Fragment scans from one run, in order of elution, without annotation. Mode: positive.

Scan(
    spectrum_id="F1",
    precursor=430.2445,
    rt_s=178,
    mzs=[115.038, 123.115, 151.075, 159.063, 174.131, 211.100, 213.124, 216.124, 217.123, 233.115, 242.133, 265.965, 278.197, 279.121, 281.080, 287.019, 289.177, 292.156, 340.183, 345.229, 349.179, 353.193, 365.980, 366.788, 367.214, 391.192, 393.253, 430.244],
    intensities=[5, 18, 6, 13, 7, 6, 5, 60, 9, 6, 4, 4, 5, 7, 5, 3, 8, 8, 5, 5, 8, 4, 5, 4, 8, 4, 8, 100]
)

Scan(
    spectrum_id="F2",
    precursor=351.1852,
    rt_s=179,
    mzs=[97.061, 139.049, 144.080, 159.091, 179.083, 179.178, 192.059, 212.973, 249.136, 255.045, 257.255, 265.137, 267.164, 289.134, 295.208, 310.074, 327.159, 329.198, 331.173, 331.213, 335.140, 336.135, 336.296, 346.163, 347.083, 349.160, 349.187, 351.184],
    intensities=[18, 19, 34, 57, 14, 24, 15, 18, 19, 16, 21, 8, 21, 18, 5, 17, 27, 14, 26, 18, 100, 41, 20, 11, 14, 20, 13, 96]
)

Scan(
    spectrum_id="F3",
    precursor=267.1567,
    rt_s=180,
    mzs=[84.961, 93.119, 99.043, 109.097, 123.042, 173.000, 174.072, 189.120, 191.095, 206.979, 207.061, 207.093, 224.943, 249.108, 249.147, 251.125, 251.184, 267.155],
    intensities=[11, 4, 11, 11, 2, 9, 10, 6, 10, 15, 10, 19, 11, 14, 19, 9, 7, 100]
)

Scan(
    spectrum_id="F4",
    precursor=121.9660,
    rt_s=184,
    mzs=[103.952, 113.960, 121.967],
    intensities=[10, 9, 100]
)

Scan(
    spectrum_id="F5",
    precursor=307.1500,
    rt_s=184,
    mzs=[99.041, 165.088, 186.977, 195.980, 209.157, 229.121, 231.085, 245.078, 263.075, 270.130, 272.200, 290.085, 305.125, 307.148],
    intensities=[4, 5, 10, 10, 6, 6, 6, 16, 8, 10, 6, 7, 10, 100]
)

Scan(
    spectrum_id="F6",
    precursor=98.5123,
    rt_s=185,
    mzs=[87.003],
    intensities=[100]
)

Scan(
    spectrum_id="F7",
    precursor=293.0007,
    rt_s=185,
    mzs=[86.096, 206.981, 207.982, 208.985, 217.003, 218.004, 224.982, 227.053, 227.977, 233.015, 233.120, 234.022, 235.008, 236.012, 245.974, 247.029, 250.970, 251.974, 252.971, 253.016, 263.071, 269.036, 270.037, 270.983, 271.029, 287.048, 291.113, 291.197],
    intensities=[9, 13, 25, 16, 9, 12, 8, 8, 7, 22, 8, 9, 7, 10, 8, 11, 33, 21, 43, 7, 8, 100, 15, 18, 66, 15, 24, 12]
)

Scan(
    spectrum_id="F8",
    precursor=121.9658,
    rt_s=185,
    mzs=[103.955, 113.961, 121.965],
    intensities=[13, 13, 100]
)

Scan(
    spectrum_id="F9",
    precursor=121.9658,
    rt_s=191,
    mzs=[93.074, 103.956, 121.964],
    intensities=[11, 10, 100]
)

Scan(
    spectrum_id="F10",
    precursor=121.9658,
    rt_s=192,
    mzs=[103.952, 105.067, 113.961, 121.966],
    intensities=[11, 8, 16, 100]
)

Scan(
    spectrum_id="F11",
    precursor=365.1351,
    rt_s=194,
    mzs=[99.079, 111.014, 155.118, 172.126, 181.048, 208.145, 216.178, 245.152, 252.200, 267.096, 283.207, 286.134, 295.126, 306.183, 326.231, 327.157, 327.238, 327.327, 332.186, 338.168, 339.164, 340.169, 343.197, 345.197, 349.199, 363.176, 363.209, 365.141],
    intensities=[23, 18, 17, 13, 13, 13, 15, 35, 14, 14, 9, 14, 10, 14, 10, 14, 32, 15, 11, 12, 14, 14, 13, 13, 32, 16, 16, 100]
)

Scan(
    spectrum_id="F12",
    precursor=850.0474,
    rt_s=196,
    mzs=[209.077, 227.923, 247.909, 248.934, 318.921, 357.967, 359.945, 451.961, 543.954, 563.979, 583.969, 675.985, 676.991, 807.999, 808.999, 850.054],
    intensities=[5, 4, 4, 5, 4, 4, 4, 5, 7, 8, 14, 19, 4, 100, 12, 21]
)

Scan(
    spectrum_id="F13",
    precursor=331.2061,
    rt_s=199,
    mzs=[105.064, 118.087, 149.062, 149.131, 150.071, 176.104, 179.115, 180.105, 181.046, 186.979, 200.914, 216.104, 250.974, 253.146, 278.917, 279.212, 289.124, 303.109, 308.178, 327.070, 329.192, 331.209],
    intensities=[3, 4, 8, 3, 10, 6, 5, 1, 4, 3, 5, 11, 3, 4, 3, 2, 2, 3, 4, 5, 10, 100]
)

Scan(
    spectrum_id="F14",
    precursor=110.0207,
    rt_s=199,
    mzs=[96.009, 99.950],
    intensities=[94, 100]
)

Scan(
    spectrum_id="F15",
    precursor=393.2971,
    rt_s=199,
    mzs=[120.079, 137.015, 149.026, 167.036, 193.926, 204.164, 225.037, 231.083, 233.164, 248.099, 261.156, 263.156, 281.144, 307.195, 311.194, 313.192, 319.222, 325.693, 327.151, 331.252, 335.177, 347.176, 347.190, 349.086, 358.002, 373.126, 377.185, 391.194],
    intensities=[58, 29, 45, 20, 20, 22, 21, 21, 30, 21, 100, 36, 27, 28, 19, 19, 20, 40, 53, 26, 43, 37, 36, 23, 25, 27, 21, 34]
)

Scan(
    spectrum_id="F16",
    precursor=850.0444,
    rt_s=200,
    mzs=[230.923, 236.966, 245.935, 247.938, 254.975, 269.932, 317.944, 348.971, 431.935, 451.954, 558.125, 563.967, 675.979, 808.004, 809.000, 810.007, 850.055],
    intensities=[5, 6, 5, 4, 6, 5, 5, 5, 5, 5, 4, 9, 29, 100, 14, 10, 59]
)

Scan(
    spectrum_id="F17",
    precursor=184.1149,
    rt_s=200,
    mzs=[97.968, 99.968, 113.961, 115.055, 131.973, 141.925, 141.960, 143.083, 143.996, 153.058, 156.136, 159.967, 160.967, 161.097, 161.969, 177.977, 180.000, 184.119],
    intensities=[17, 7, 13, 13, 11, 8, 23, 13, 12, 15, 18, 100, 7, 78, 16, 9, 18, 79]
)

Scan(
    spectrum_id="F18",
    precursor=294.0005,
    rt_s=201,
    mzs=[93.058, 99.045, 131.088, 135.074, 172.143, 188.001, 191.066, 198.184, 205.160, 207.961, 207.988, 208.982, 217.158, 219.142, 233.079, 245.967, 250.970, 251.972, 252.975, 259.144, 266.905, 269.982, 270.980, 271.019, 275.189, 276.188, 277.159, 292.164],
    intensities=[25, 11, 21, 12, 20, 10, 15, 18, 11, 15, 22, 32, 11, 19, 11, 15, 24, 59, 100, 11, 13, 19, 12, 16, 17, 14, 32, 19]
)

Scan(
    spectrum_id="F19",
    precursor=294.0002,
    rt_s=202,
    mzs=[102.093, 114.054, 119.085, 121.036, 137.131, 141.056, 147.111, 159.116, 193.156, 194.025, 207.990, 216.126, 221.201, 224.992, 237.218, 242.992, 250.027, 250.975, 251.971, 252.976, 257.196, 259.141, 270.016, 270.982, 273.057, 275.198, 277.157, 294.000],
    intensities=[6, 22, 18, 8, 17, 13, 6, 13, 26, 8, 8, 9, 15, 13, 9, 9, 12, 9, 44, 100, 14, 11, 10, 11, 8, 11, 35, 12]
)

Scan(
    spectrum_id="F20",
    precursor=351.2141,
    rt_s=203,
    mzs=[130.059, 176.101, 203.142, 211.080, 231.103, 235.096, 239.986, 245.152, 252.981, 259.125, 261.063, 263.058, 278.236, 285.076, 287.127, 291.155, 292.203, 303.181, 312.271, 327.161, 333.195, 334.206, 349.138, 349.195, 349.237, 351.213],
    intensities=[7, 8, 8, 11, 6, 7, 5, 11, 6, 7, 7, 8, 4, 9, 4, 2, 11, 4, 7, 3, 13, 7, 10, 12, 8, 100]
)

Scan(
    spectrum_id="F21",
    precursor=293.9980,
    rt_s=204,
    mzs=[107.081, 127.078, 133.097, 173.078, 197.129, 207.985, 208.983, 224.002, 229.197, 233.144, 237.113, 247.995, 249.871, 250.968, 251.022, 251.932, 251.973, 252.972, 254.005, 257.023, 257.187, 269.018, 270.013, 270.985, 271.100, 275.165, 275.251, 276.129],
    intensities=[16, 14, 16, 14, 14, 20, 20, 12, 11, 12, 18, 10, 5, 11, 9, 13, 60, 100, 11, 14, 15, 12, 13, 15, 10, 15, 9, 18]
)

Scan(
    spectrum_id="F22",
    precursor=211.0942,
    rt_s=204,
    mzs=[107.082, 152.084, 168.099, 205.015, 209.152, 211.093],
    intensities=[21, 5, 31, 20, 18, 100]
)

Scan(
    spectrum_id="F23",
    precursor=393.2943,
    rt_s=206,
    mzs=[102.127, 149.024, 167.070, 168.067, 178.018, 179.057, 181.080, 195.061, 206.055, 207.045, 267.157, 271.103, 277.111, 278.186, 279.166, 303.191, 319.106, 325.141, 327.155, 329.169, 333.210, 355.152, 365.198, 373.122, 377.130, 391.184, 391.230, 393.296],
    intensities=[8, 8, 13, 10, 6, 6, 7, 4, 5, 9, 5, 4, 5, 6, 8, 5, 5, 4, 6, 7, 6, 5, 11, 3, 5, 6, 7, 100]
)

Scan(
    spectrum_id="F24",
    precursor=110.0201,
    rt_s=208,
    mzs=[82.072, 100.011],
    intensities=[85, 100]
)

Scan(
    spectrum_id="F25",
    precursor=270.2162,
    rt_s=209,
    mzs=[114.088, 115.074, 150.950, 192.979, 201.122, 210.191, 211.186, 212.116, 212.206, 218.151, 223.184, 227.213, 230.212, 242.047, 246.957, 247.225, 248.970, 250.900, 251.164, 252.166, 254.181, 255.156, 263.974, 270.220],
    intensities=[25, 13, 15, 19, 24, 26, 15, 17, 22, 16, 12, 100, 26, 23, 22, 16, 9, 24, 16, 19, 35, 11, 5, 13]
)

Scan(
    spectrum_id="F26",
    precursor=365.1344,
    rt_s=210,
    mzs=[89.055, 120.078, 131.075, 191.105, 194.117, 215.094, 221.128, 234.054, 253.136, 261.159, 267.163, 269.136, 271.139, 273.173, 282.129, 302.163, 303.192, 315.132, 321.147, 323.992, 328.223, 330.018, 332.226, 339.140, 347.044, 363.149, 363.183, 365.137],
    intensities=[11, 17, 16, 13, 19, 9, 10, 10, 11, 12, 11, 9, 20, 11, 10, 14, 17, 16, 11, 15, 13, 18, 10, 14, 10, 19, 43, 100]
)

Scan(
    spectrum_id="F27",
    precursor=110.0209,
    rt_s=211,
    mzs=[90.012, 98.952],
    intensities=[100, 51]
)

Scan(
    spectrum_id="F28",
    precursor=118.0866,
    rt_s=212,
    mzs=[117.966, 118.086, 118.255, 118.500],
    intensities=[21, 100, 11, 7]
)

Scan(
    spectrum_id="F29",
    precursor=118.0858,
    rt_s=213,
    mzs=[116.967, 118.086, 118.130, 118.241],
    intensities=[7, 100, 4, 2]
)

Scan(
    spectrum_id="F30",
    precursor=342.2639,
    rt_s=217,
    mzs=[99.042, 128.109, 143.099, 163.073, 166.092, 174.123, 181.044, 183.873, 197.206, 204.154, 207.143, 211.044, 221.147, 221.219, 246.106, 255.086, 263.201, 267.161, 286.152, 298.866, 309.140, 310.376, 318.903, 324.659, 327.185, 328.990, 334.333, 342.260],
    intensities=[10, 5, 5, 29, 6, 6, 7, 8, 8, 6, 5, 5, 5, 5, 6, 5, 6, 3, 6, 5, 7, 3, 3, 6, 2, 3, 2, 100]
)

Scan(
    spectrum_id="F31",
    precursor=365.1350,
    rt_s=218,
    mzs=[95.045, 95.088, 113.063, 135.080, 137.096, 149.056, 149.099, 151.108, 162.072, 165.129, 173.113, 205.107, 249.108, 265.075, 285.113, 290.075, 305.176, 305.212, 316.982, 327.217, 331.089, 331.194, 337.162, 341.177, 351.070, 363.175, 363.216, 365.134],
    intensities=[11, 10, 10, 10, 9, 7, 8, 9, 12, 8, 8, 7, 14, 10, 7, 10, 7, 8, 7, 7, 13, 7, 14, 9, 7, 11, 18, 100]
)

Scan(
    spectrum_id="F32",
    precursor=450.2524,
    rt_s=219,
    mzs=[177.088, 183.973, 191.067, 193.124, 208.847, 219.123, 262.089, 264.085, 293.130, 293.213, 303.130, 305.163, 306.149, 310.886, 311.225, 317.203, 329.199, 343.205, 367.237, 375.214, 390.243, 392.217, 415.239, 432.245, 433.265, 435.270, 447.231, 450.250],
    intensities=[48, 52, 50, 43, 58, 46, 41, 44, 44, 100, 40, 64, 50, 41, 37, 45, 54, 41, 44, 47, 51, 35, 36, 96, 59, 39, 45, 82]
)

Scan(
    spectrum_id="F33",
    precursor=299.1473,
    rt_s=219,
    mzs=[80.991, 107.050, 111.115, 122.022, 169.007, 202.958, 219.138, 239.240, 250.974, 253.211, 257.243, 264.164, 275.251, 279.036, 282.172, 297.269, 299.147],
    intensities=[7, 6, 13, 9, 10, 9, 6, 13, 12, 4, 16, 14, 12, 14, 14, 7, 100]
)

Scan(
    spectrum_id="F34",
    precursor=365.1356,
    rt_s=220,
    mzs=[117.091, 125.059, 133.106, 165.093, 167.070, 191.180, 198.086, 207.094, 217.039, 228.191, 247.135, 250.161, 257.119, 276.058, 291.113, 303.199, 309.205, 341.233, 342.181, 343.037, 346.207, 347.183, 363.092, 363.174, 363.209, 363.241, 363.283, 365.131],
    intensities=[25, 15, 23, 16, 42, 29, 14, 14, 13, 20, 25, 13, 14, 19, 25, 23, 15, 16, 24, 14, 17, 21, 14, 15, 27, 16, 20, 100]
)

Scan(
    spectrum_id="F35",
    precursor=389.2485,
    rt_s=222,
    mzs=[101.059, 147.070, 149.019, 181.057, 216.100, 217.123, 219.079, 241.179, 259.186, 261.220, 286.198, 295.094, 306.139, 307.090, 325.200, 327.106, 329.202, 331.145, 340.120, 344.085, 351.123, 351.180, 369.167, 371.330, 373.213, 387.200, 387.329, 389.251],
    intensities=[5, 3, 8, 3, 4, 4, 4, 9, 5, 4, 4, 4, 4, 3, 3, 4, 4, 3, 3, 6, 4, 4, 7, 7, 5, 3, 5, 100]
)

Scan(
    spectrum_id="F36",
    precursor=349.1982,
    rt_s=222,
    mzs=[105.067, 119.085, 169.007, 193.084, 195.070, 197.034, 201.107, 202.121, 244.163, 257.206, 259.136, 264.061, 269.169, 283.057, 287.171, 289.137, 301.015, 304.196, 305.192, 307.112, 313.178, 320.237, 327.158, 328.164, 330.171, 331.196, 333.295, 345.231],
    intensities=[51, 55, 50, 73, 53, 54, 100, 98, 54, 78, 50, 50, 34, 56, 90, 55, 67, 38, 54, 29, 55, 50, 93, 28, 46, 59, 31, 35]
)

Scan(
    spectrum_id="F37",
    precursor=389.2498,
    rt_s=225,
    mzs=[101.065, 111.040, 147.067, 162.065, 163.040, 165.058, 220.088, 227.026, 235.066, 241.175, 257.074, 259.190, 265.121, 277.052, 279.239, 293.170, 309.071, 327.155, 336.252, 336.975, 351.124, 354.266, 355.203, 370.257, 384.988, 387.185, 387.226, 389.252],
    intensities=[10, 11, 13, 12, 6, 11, 7, 11, 8, 11, 7, 15, 9, 7, 13, 10, 9, 6, 11, 8, 12, 7, 9, 10, 6, 6, 16, 100]
)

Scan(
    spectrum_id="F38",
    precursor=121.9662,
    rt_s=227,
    mzs=[103.957, 121.966],
    intensities=[6, 100]
)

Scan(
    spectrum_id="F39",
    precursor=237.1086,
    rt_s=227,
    mzs=[96.083, 99.043, 124.077, 135.116, 163.078, 180.076, 189.875, 233.029, 237.107],
    intensities=[20, 28, 23, 29, 16, 29, 17, 28, 100]
)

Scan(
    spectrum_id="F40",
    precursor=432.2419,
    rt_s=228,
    mzs=[164.110, 170.022, 194.109, 209.022, 222.958, 223.134, 240.114, 265.197, 286.110, 293.211, 304.119, 305.138, 311.230, 315.038, 350.071, 373.162, 373.186, 386.216, 388.878, 394.092, 397.149, 413.290, 414.245, 415.201, 415.230, 416.225, 430.242, 432.240],
    intensities=[10, 15, 9, 8, 10, 8, 14, 8, 15, 23, 18, 11, 10, 8, 11, 9, 11, 8, 8, 9, 10, 12, 16, 9, 12, 8, 9, 100]
)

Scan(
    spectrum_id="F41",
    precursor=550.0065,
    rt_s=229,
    mzs=[115.960, 133.100, 151.979, 166.950, 203.070, 221.078, 221.159, 222.970, 227.097, 232.916, 239.981, 247.925, 295.127, 304.034, 317.934, 318.193, 319.925, 321.949, 326.184, 336.008, 337.107, 411.881, 414.107, 491.265, 524.960, 547.244, 547.290, 548.371],
    intensities=[86, 59, 41, 52, 35, 34, 52, 35, 34, 72, 48, 44, 45, 44, 56, 51, 39, 41, 38, 40, 100, 40, 45, 34, 52, 51, 66, 34]
)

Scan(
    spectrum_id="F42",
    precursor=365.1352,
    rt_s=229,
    mzs=[99.047, 119.087, 122.100, 127.074, 221.002, 224.963, 237.137, 243.099, 246.176, 265.151, 268.184, 269.136, 279.099, 302.099, 305.163, 318.931, 323.260, 341.169, 341.236, 347.183, 347.220, 348.214, 349.199, 361.827, 363.170, 363.207, 365.140],
    intensities=[12, 13, 7, 10, 12, 9, 14, 4, 4, 10, 10, 13, 8, 9, 14, 15, 10, 9, 11, 10, 13, 8, 7, 4, 13, 24, 100]
)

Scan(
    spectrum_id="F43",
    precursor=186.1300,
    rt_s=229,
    mzs=[93.041, 107.048, 115.058, 127.103, 128.090, 131.976, 145.103, 145.959, 146.965, 163.114, 164.117, 167.110, 179.974, 181.128, 181.954, 182.130, 183.172, 186.131],
    intensities=[12, 10, 15, 9, 24, 17, 17, 10, 15, 100, 18, 17, 6, 12, 13, 8, 11, 70]
)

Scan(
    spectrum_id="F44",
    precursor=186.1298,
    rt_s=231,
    mzs=[114.974, 115.113, 142.965, 145.099, 153.060, 157.091, 163.005, 163.115, 163.981, 167.106, 170.056, 181.134, 181.954, 182.125, 186.130],
    intensities=[7, 9, 14, 12, 7, 20, 13, 100, 5, 12, 17, 12, 29, 6, 76]
)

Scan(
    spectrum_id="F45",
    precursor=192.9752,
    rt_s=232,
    mzs=[93.069, 107.956, 121.102, 151.954, 161.061, 169.959, 170.965, 171.015, 176.151],
    intensities=[48, 34, 20, 16, 30, 100, 17, 14, 13]
)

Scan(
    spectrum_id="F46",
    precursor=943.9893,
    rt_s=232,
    mzs=[177.091, 189.130, 241.076, 289.105, 291.178, 293.124, 308.158, 321.107, 331.123, 354.988, 361.058, 365.197, 370.010, 385.194, 395.148, 442.167, 473.155, 539.075, 555.312, 559.822, 560.278, 621.235, 677.962, 715.367, 717.283, 737.207, 737.971, 943.991],
    intensities=[11, 11, 8, 11, 8, 11, 13, 8, 9, 9, 10, 8, 9, 9, 10, 11, 8, 9, 8, 10, 9, 8, 8, 8, 8, 9, 11, 100]
)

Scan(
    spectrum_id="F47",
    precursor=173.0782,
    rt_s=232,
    mzs=[105.029, 130.957, 144.003, 150.014, 150.164, 150.981, 155.961, 173.080],
    intensities=[19, 13, 23, 15, 4, 27, 13, 100]
)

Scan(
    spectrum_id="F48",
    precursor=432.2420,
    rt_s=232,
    mzs=[170.147, 191.039, 194.117, 196.110, 204.081, 226.078, 240.103, 249.146, 258.115, 268.098, 275.063, 282.092, 286.114, 291.191, 292.202, 293.214, 302.115, 304.121, 311.188, 311.247, 314.210, 316.166, 326.208, 370.195, 391.099, 414.235, 415.233, 432.243],
    intensities=[7, 7, 6, 8, 7, 6, 48, 8, 16, 8, 9, 6, 16, 8, 7, 17, 7, 27, 6, 7, 8, 8, 8, 6, 6, 28, 11, 100]
)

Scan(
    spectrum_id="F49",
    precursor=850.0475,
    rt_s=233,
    mzs=[256.968, 299.928, 429.955, 440.055, 471.954, 537.250, 563.968, 583.974, 653.286, 675.972, 807.995, 808.991, 850.047],
    intensities=[4, 4, 4, 4, 7, 4, 9, 6, 4, 5, 100, 13, 20]
)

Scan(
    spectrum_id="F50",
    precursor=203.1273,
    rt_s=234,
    mzs=[97.099, 125.096, 153.095, 157.128, 160.963, 170.987, 171.098, 171.113, 185.107, 189.113, 203.125],
    intensities=[13, 20, 13, 4, 7, 9, 5, 7, 8, 6, 100]
)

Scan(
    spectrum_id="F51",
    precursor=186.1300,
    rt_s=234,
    mzs=[83.086, 97.104, 125.088, 126.105, 129.077, 145.107, 146.105, 153.089, 159.978, 163.114, 164.120, 181.124, 181.973, 186.130],
    intensities=[17, 37, 16, 16, 19, 19, 16, 12, 11, 100, 9, 63, 8, 94]
)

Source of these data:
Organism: Homo sapiens
Instrument: maXis
Preparation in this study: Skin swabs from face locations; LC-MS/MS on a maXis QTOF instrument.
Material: facial skin swab
Time: day 14, 88 hours after use
Treatment: Colgate facial cleanser
Title: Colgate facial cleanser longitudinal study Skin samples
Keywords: Facial cleanser, skin, temporal
